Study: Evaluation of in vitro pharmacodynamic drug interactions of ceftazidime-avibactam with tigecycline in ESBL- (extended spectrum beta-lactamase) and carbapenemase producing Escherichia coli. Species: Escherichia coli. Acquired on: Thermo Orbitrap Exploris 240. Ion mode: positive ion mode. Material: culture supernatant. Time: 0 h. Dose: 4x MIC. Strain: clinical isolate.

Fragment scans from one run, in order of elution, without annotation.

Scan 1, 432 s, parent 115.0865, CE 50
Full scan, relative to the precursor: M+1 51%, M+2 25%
70.0650, int 999;
115.0864, int 45

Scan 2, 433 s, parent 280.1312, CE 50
70.0650, int 999;
71.0683, int 386

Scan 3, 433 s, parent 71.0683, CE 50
44.0576, int 12;
44.5321, int 10;
55.0540, int 22;
71.0683, int 999

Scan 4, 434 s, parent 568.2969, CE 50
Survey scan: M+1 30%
70.0650, int 999;
127.0086, int 104;
134.1258, int 115;
465.7419, int 114

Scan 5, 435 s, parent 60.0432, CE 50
42.0337, int 221;
42.1081, int 21;
43.0178, int 230;
60.0443, int 999

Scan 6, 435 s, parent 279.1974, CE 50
70.0650, int 999

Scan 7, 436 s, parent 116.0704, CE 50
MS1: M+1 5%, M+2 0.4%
70.0650, int 999;
116.0705, int 225

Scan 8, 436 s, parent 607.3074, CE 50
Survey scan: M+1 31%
70.0651, int 999;
80.5839, int 206;
147.4588, int 235;
177.1327, int 218;
216.6341, int 235;
228.4278, int 359

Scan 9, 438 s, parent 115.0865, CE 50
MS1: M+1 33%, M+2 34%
70.0650, int 999;
115.0863, int 49

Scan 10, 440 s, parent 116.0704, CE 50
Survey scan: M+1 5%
70.0650, int 999;
116.0705, int 209

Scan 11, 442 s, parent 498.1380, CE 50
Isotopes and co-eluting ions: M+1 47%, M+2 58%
70.0651, int 148;
84.9111, int 999;
228.4020, int 68;
228.4310, int 97

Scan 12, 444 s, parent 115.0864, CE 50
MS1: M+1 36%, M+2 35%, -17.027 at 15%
70.0650, int 999;
115.0866, int 57

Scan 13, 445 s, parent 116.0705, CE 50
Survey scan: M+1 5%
70.0650, int 999;
116.0705, int 212

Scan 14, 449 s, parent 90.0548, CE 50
44.0494, int 999

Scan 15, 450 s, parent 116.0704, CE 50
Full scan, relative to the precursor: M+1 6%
70.0650, int 999;
116.0705, int 235

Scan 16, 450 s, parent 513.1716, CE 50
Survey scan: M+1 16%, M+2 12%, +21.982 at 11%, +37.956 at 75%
91.6973, int 122;
141.1857, int 121;
228.4240, int 999;
295.0446, int 628;
486.9387, int 131

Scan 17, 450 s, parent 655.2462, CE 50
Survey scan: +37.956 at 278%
71.4278, int 321;
95.1884, int 322;
118.0629, int 278;
228.4083, int 999;
304.2194, int 305

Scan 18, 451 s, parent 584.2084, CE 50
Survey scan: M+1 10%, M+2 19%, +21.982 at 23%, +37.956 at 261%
163.9398, int 882;
435.7686, int 914;
516.7367, int 994;
522.8000, int 999

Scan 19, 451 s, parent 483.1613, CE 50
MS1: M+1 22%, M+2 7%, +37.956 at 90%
53.8549, int 171;
66.7106, int 153;
110.0718, int 260;
228.4041, int 999;
228.4352, int 499;
479.3530, int 173

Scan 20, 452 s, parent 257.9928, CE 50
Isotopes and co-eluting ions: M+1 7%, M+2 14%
52.0744, int 405;
70.0651, int 999;
71.0686, int 567;
98.0960, int 392

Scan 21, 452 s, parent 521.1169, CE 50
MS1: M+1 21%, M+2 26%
73.6700, int 184;
95.5613, int 218;
228.4178, int 999;
265.0334, int 391;
295.0445, int 416;
408.6025, int 183

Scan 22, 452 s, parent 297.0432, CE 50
56.0292, int 84;
119.8664, int 90;
120.0806, int 999;
121.0841, int 504;
122.0875, int 195

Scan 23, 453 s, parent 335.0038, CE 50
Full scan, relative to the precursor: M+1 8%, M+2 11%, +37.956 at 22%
53.4346, int 79;
57.2384, int 92;
62.9801, int 90;
64.0267, int 92;
74.7699, int 96;
205.9618, int 250;
228.4174, int 999

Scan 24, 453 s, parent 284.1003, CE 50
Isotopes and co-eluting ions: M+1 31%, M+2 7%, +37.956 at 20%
54.7404, int 81;
62.1590, int 82;
66.6004, int 90;
70.0648, int 87;
73.2592, int 80;
98.9629, int 88;
211.0489, int 97;
214.4211, int 93;
228.4088, int 999;
228.4398, int 196

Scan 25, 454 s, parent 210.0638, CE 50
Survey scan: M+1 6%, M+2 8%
58.7762, int 990;
60.9589, int 999;
76.6952, int 853

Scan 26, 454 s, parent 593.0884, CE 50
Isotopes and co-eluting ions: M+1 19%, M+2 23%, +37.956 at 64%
97.7379, int 137;
124.0197, int 138;
153.0163, int 153;
228.3659, int 194;
228.4172, int 999;
228.4646, int 146;
583.8342, int 144

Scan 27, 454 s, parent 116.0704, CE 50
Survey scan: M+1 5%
70.0650, int 999;
116.0705, int 215

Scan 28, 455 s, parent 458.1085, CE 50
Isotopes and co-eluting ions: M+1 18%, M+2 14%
70.0652, int 379;
84.0802, int 294;
120.0809, int 376;
243.9177, int 999;
325.0947, int 317;
325.2972, int 284;
414.0863, int 579;
458.1088, int 420

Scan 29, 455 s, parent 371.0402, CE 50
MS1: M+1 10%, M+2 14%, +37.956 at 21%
52.0189, int 186;
58.8092, int 190;
84.0807, int 662;
84.6765, int 195;
103.3117, int 195;
129.1023, int 819;
198.6114, int 187;
228.3992, int 370;
228.4302, int 999;
311.6277, int 216

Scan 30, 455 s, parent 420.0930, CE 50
205.9605, int 581;
291.0500, int 999;
346.7094, int 414;
420.0901, int 834
